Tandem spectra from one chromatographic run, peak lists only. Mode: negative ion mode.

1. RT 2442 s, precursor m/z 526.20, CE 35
strong [20-100%]: m/z 425.90 479.70 481.31 484.13 498.70 503.21 509.01
medium [5-20%]: m/z 163.21 394.88 401.27 464.10 468.06

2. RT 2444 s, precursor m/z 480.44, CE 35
strong [20-100%]: m/z 407.05 412.33 421.26 434.02 435.24 437.10 448.42 461.83 462.94
medium [5-20%]: m/z 376.39 392.11 444.43 456.51 457.27 470.95

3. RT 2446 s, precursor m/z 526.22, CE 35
strong [20-100%]: m/z 347.14 368.22 419.88 438.05 441.81 464.03 468.35 480.11 481.89 490.36 498.91 503.04 507.96
medium [5-20%]: m/z 408.99 454.77 504.46 518.90

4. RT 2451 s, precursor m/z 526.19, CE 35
strong [20-100%]: m/z 291.99 479.79 502.87 507.86 516.60
medium [5-20%]: m/z 357.49 429.78 439.42 458.20 482.06

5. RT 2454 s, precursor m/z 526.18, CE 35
strong [20-100%]: m/z 389.95 438.08 458.06 480.01 481.43 485.64 507.95 508.83
medium [5-20%]: m/z 381.01 454.14 491.01 516.91

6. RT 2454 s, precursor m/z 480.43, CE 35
strong [20-100%]: m/z 309.20 320.91 335.75 434.20 457.80 462.13 462.81
medium [5-20%]: m/z 303.89 344.97 404.10 445.14

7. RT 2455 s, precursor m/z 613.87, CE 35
strong [20-100%]: m/z 360.35 481.02 526.24 567.67 568.85 590.88 604.69
medium [5-20%]: m/z 222.96 339.43 419.17 455.91 569.76 578.34 595.88 596.84

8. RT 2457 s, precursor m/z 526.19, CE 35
strong [20-100%]: m/z 458.79 479.95 482.74 494.09 507.97
medium [5-20%]: m/z 230.37 392.16 438.90 458.05 473.33 488.64 504.05 509.07 516.87

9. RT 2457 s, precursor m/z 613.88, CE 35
strong [20-100%]: m/z 555.75 567.77 569.73 582.73 596.15
medium [5-20%]: m/z 200.96 494.79 529.96 586.24 590.31

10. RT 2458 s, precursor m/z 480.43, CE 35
strong [20-100%]: m/z 328.80 330.06 392.02 394.02 434.09 434.93 461.85 463.14 465.17
medium [5-20%]: m/z 150.01 265.16 411.93 419.11 435.74 444.47 453.41 461.15 465.96

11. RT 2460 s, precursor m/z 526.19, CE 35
strong [20-100%]: m/z 451.93 452.88 461.13 479.93 482.79 507.56 526.52
medium [5-20%]: m/z 311.42 338.01 442.10 458.11 482.04 489.81 499.00 511.00

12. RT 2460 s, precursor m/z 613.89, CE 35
strong [20-100%]: m/z 301.32 458.19 523.84 568.05 590.93 596.86 603.33
medium [5-20%]: m/z 409.47 454.39 577.86

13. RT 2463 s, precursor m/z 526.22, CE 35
strong [20-100%]: m/z 342.86 367.88 389.39 435.95 439.79 455.09 473.17 482.31 494.64 507.73 516.85
medium [5-20%]: m/z 425.19 441.19 508.82

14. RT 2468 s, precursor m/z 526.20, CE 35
strong [20-100%]: m/z 178.79 378.04 378.98 381.03 454.38 470.92 480.02 481.00 482.11 482.74 485.75 489.07 497.79 507.96
medium [5-20%]: m/z 435.86

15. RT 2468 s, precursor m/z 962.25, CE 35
strong [20-100%]: m/z 837.76 861.55 893.50 916.08 918.02 931.77 944.71 945.54

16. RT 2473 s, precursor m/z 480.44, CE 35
strong [20-100%]: m/z 416.96 433.87 438.10 461.95 463.46
medium [5-20%]: m/z 189.15 275.96 310.05 331.31 342.98 365.89 411.86 417.72 434.89 435.93 444.46 445.27 448.30 452.88 457.25

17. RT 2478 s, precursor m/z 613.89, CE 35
strong [20-100%]: m/z 369.44 387.14 421.14 425.06 505.94 524.14 524.90 526.10 556.89 567.63 572.64 577.55 591.03 599.75
medium [5-20%]: m/z 545.87 596.10

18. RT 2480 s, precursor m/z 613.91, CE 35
strong [20-100%]: m/z 305.36 356.87 431.14 525.56 541.54 567.51 569.72 591.32 595.84 597.55 604.43
medium [5-20%]: m/z 467.12 495.15 498.13 523.98 551.08 589.96

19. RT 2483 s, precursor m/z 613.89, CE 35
strong [20-100%]: m/z 280.03 353.55 515.80 521.22 537.31 545.76 549.86 567.75 569.45 579.34 591.91 596.09 604.92
medium [5-20%]: m/z 426.38

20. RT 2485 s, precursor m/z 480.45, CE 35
strong [20-100%]: m/z 325.11 434.12 435.08 436.59 452.17 461.80 462.91 471.33
medium [5-20%]: m/z 334.18 361.86 396.37 406.74 413.37 437.44 453.14

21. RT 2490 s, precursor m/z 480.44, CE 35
strong [20-100%]: m/z 307.36 329.02 396.04 411.97 418.21 434.14 434.99 444.07 461.80 462.89 471.18
medium [5-20%]: m/z 164.95 315.00 390.91 391.83 401.28 413.13 423.03 436.13 453.09

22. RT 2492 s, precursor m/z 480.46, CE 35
strong [20-100%]: m/z 161.12 418.30 434.10 436.14 437.21 462.95 465.96 470.73
medium [5-20%]: m/z 168.96 247.91 281.17 294.01 362.68 375.78 435.17 437.86 449.44

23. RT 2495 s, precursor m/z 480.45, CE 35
strong [20-100%]: m/z 335.88 384.01 392.07 433.80 435.25 436.18 436.98 445.45 450.97 462.59 480.16
medium [5-20%]: m/z 166.93 300.29 319.70 332.10 365.59 395.05 405.89 409.35 412.85 425.32 463.30

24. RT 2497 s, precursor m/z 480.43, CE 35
strong [20-100%]: m/z 219.06 281.31 310.98 413.02 423.06 434.18 435.09 455.91 461.74 462.74
medium [5-20%]: m/z 335.74 384.14 405.70

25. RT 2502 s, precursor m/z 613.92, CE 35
strong [20-100%]: m/z 522.20 523.78 525.57 530.95 545.83 553.12 557.13 559.34 567.81 578.20 583.98 586.03 595.84
medium [5-20%]: m/z 479.59 490.10 507.15 568.44

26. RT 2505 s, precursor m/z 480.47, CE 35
strong [20-100%]: m/z 309.85 388.03 434.17 435.20 456.90 461.89
medium [5-20%]: m/z 191.18 280.66 323.12 343.80 360.41 365.18 380.82 384.14 392.19 421.78 433.06 437.18 439.79 462.96 465.01 470.34

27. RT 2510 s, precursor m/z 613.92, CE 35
strong [20-100%]: m/z 313.21 384.47 526.21 528.87 556.85 563.73 570.28 590.81

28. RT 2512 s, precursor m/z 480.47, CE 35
strong [20-100%]: m/z 156.92 226.05 332.93 389.79 390.94 396.99 416.88 418.37 419.11 420.07 420.98 433.78 435.42 436.13 441.84 452.08 459.54 461.95 463.01 472.04
medium [5-20%]: m/z 365.91 411.99

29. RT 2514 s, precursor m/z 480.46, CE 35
strong [20-100%]: m/z 363.23 391.24 422.93 433.69 435.62 441.14 457.96 458.82 461.98 463.01
medium [5-20%]: m/z 161.00 288.89 330.97 341.19 383.81 397.20 407.22 420.93 437.11 443.51 453.06 470.74

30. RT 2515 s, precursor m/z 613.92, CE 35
strong [20-100%]: m/z 468.21 534.50 546.08 560.97 569.60 576.64 584.54 592.49 595.63 604.76
medium [5-20%]: m/z 465.76 507.12 511.81 524.12 526.04 553.72 554.46 596.24

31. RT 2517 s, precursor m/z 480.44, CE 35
strong [20-100%]: m/z 297.17 433.00 434.39 436.20 444.00 460.47 461.91 462.71 464.53 465.46 470.78
medium [5-20%]: m/z 281.45 331.98 389.85 401.04 411.98 413.09 420.79 435.49 436.93 452.24

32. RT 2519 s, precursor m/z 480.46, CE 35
strong [20-100%]: m/z 328.59 332.13 355.87 406.87 433.88 435.17 437.06 444.21 461.11 461.77 462.81 470.68
medium [5-20%]: m/z 222.06 344.98 367.88 389.94 390.85 411.84 438.30 463.44

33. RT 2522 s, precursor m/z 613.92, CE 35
strong [20-100%]: m/z 570.29 581.90 595.38 596.09
medium [5-20%]: m/z 236.08 491.32 529.75 568.07 569.57 580.55

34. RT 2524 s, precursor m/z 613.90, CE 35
strong [20-100%]: m/z 456.71 545.92 568.03 570.42 593.98 595.92
medium [5-20%]: m/z 416.51 454.99 519.21 533.18 541.60 553.52 566.23 607.25

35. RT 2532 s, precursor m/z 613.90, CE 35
strong [20-100%]: m/z 411.27 468.49 469.09 490.23 514.48 527.44 539.63 545.87 551.51 567.79 570.02 570.65 591.43 594.46
medium [5-20%]: m/z 253.08 325.21 566.35 568.45 596.07

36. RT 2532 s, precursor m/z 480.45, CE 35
strong [20-100%]: m/z 434.04 461.87 470.90
medium [5-20%]: m/z 232.09 280.96 337.13 377.24 384.01 395.72 406.17 420.45 434.91 435.53 436.16 450.22
weak [0-5%]: m/z 204.90 367.31

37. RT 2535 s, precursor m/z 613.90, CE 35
strong [20-100%]: m/z 411.39 523.76 525.78 545.36 551.70 568.38 571.59 595.41 613.89
medium [5-20%]: m/z 570.83 597.97

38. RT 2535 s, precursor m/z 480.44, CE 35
strong [20-100%]: m/z 209.23 328.74 331.15 415.54 417.36 434.16 435.08 436.87 462.01 462.89
medium [5-20%]: m/z 384.16 392.82 400.25 412.01 423.13 432.29 444.17 453.58 456.91

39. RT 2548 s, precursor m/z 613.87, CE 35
strong [20-100%]: m/z 441.68 521.09 531.80 567.99 569.04 572.90 587.52 595.41 597.32 598.38 603.97
medium [5-20%]: m/z 446.95

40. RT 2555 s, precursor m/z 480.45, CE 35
strong [20-100%]: m/z 399.78 434.29 434.94 435.86 441.80 444.26 461.75 467.88 470.91
medium [5-20%]: m/z 159.08 287.66 324.29 330.98 417.17 419.14 437.12 480.27

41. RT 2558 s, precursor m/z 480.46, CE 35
strong [20-100%]: m/z 372.22 395.89 404.33 411.64 412.29 413.22 433.46 434.11 440.66 441.49 444.36 446.67 447.48 460.86 462.12 463.22 471.98
medium [5-20%]: m/z 385.83 390.96 398.09 422.06 435.17

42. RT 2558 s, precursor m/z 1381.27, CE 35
strong [20-100%]: m/z 1301.59 1362.29

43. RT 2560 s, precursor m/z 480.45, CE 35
strong [20-100%]: m/z 168.90 382.35 394.93 417.74 433.79 435.44 436.26 437.16 461.07 461.78 462.39
medium [5-20%]: m/z 331.28 364.94 389.61 411.90 413.01 419.03 443.87 452.91 458.03

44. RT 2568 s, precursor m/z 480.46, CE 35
strong [20-100%]: m/z 433.97 436.43 437.82 440.14 462.24 471.42
medium [5-20%]: m/z 168.86 323.19 366.24 370.85 379.17 384.30 415.10 449.23 460.37

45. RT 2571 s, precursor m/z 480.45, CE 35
strong [20-100%]: m/z 210.11 391.97 417.44 421.99 434.07 435.30 437.24 458.78 459.46 461.81 463.12
medium [5-20%]: m/z 255.04 280.94 331.25 350.04 367.06 380.21 395.88 406.90 419.40

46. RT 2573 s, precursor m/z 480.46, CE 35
strong [20-100%]: m/z 306.93 334.90 395.08 399.26 411.96 433.85 434.87 435.93 436.82 443.98 450.79 461.97 462.89 478.69 480.82
medium [5-20%]: m/z 290.36 330.93 332.16 422.95 437.44 438.35

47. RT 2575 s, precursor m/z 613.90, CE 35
strong [20-100%]: m/z 338.84 468.41 517.98 524.03 543.93 546.13 565.98 567.95 570.32 595.65 604.77
medium [5-20%]: m/z 497.38 528.86

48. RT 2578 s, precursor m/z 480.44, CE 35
strong [20-100%]: m/z 336.27 381.32 393.17 412.64 433.83 435.11 435.80 436.85 447.10 458.55 461.87 463.00 465.88 470.10
medium [5-20%]: m/z 350.02 376.86

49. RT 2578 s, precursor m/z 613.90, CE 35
strong [20-100%]: m/z 379.84 392.46 494.20 565.51 567.39 568.08 569.72 570.50 591.45 595.46 605.71
medium [5-20%]: m/z 545.53 575.84

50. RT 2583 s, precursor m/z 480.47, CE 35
strong [20-100%]: m/z 309.95 346.23 366.22 384.28 391.28 434.25 435.15 437.09 461.00 462.08 465.08
medium [5-20%]: m/z 168.97 232.23 335.19 392.91 401.46 412.01 420.94 421.54 424.76 436.15 463.90

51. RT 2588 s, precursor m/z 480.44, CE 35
strong [20-100%]: m/z 390.34 434.02 435.85 449.68 461.11 462.06 462.75 470.74
medium [5-20%]: m/z 280.55 395.42 396.72 398.98 407.54 412.99 415.38 460.10

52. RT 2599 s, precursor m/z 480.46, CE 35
strong [20-100%]: m/z 355.47 404.76 411.90 417.36 433.94 435.08 452.44 457.40
medium [5-20%]: m/z 231.97 341.98 354.08 376.30 423.01 436.02 437.47 448.84 458.29 461.27 462.13 465.05 465.81 473.54

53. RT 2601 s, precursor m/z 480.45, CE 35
strong [20-100%]: m/z 168.94 281.21 334.89 378.31 381.34 434.08 434.98 436.68 444.07 461.68 462.93 480.84
medium [5-20%]: m/z 243.26 420.11 436.05 470.96

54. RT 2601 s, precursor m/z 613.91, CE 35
strong [20-100%]: m/z 486.53 499.57 553.06 554.30 567.05 567.70 569.10 570.06 578.15 595.91 598.75 604.30
medium [5-20%]: m/z 572.74 605.03

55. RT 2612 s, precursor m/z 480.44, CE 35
strong [20-100%]: m/z 309.15 337.20 434.04 435.10 437.49 462.07 463.24 480.81
medium [5-20%]: m/z 281.07 305.22 336.05 354.93 384.38 407.55 408.16 416.82 436.19 450.63 457.46

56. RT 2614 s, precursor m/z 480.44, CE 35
strong [20-100%]: m/z 223.01 393.18 434.59 435.70 442.94 453.37 461.15 461.93 476.88
medium [5-20%]: m/z 336.34 351.05 385.17 389.89 396.00 406.46 437.21 439.98 462.97

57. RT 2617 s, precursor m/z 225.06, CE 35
strong [20-100%]: m/z 207.04
medium [5-20%]: m/z 208.90
weak [0-5%]: m/z 180.96 225.14

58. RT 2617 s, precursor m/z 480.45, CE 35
strong [20-100%]: m/z 331.29 434.06 435.29 442.13 462.02 463.13
medium [5-20%]: m/z 213.10 333.87 364.28 384.32 405.37 412.03 412.64 436.05 437.30 445.09 448.32 459.91 471.85

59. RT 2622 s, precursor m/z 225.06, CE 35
strong [20-100%]: m/z 207.14
medium [5-20%]: m/z 208.87

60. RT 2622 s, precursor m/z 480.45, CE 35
strong [20-100%]: m/z 313.28 331.28 384.12 412.26 416.07 433.73 434.77 436.16 436.82 444.01 451.14 462.20 464.02 472.02
medium [5-20%]: m/z 334.01 413.05 451.94 457.57

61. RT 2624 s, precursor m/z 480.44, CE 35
strong [20-100%]: m/z 352.95 419.09 462.13
medium [5-20%]: m/z 169.00 306.96 362.27 390.30 392.87 396.00 433.97 436.20 459.99 460.62 470.70 471.40
weak [0-5%]: m/z 444.20

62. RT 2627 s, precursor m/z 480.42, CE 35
strong [20-100%]: m/z 366.93 386.53 395.93 412.08 412.87 423.84 434.05 453.66 457.14 462.45 463.08 465.01
medium [5-20%]: m/z 259.46 324.36 383.89 385.34 436.26 444.23 461.16

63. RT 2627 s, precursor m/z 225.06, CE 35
strong [20-100%]: m/z 207.07
medium [5-20%]: m/z 209.05

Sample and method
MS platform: LTQ-FT (Thermo Fisher Scientific)
Sample: a blank or control run
Data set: LC-MS analysis of parsley
Repository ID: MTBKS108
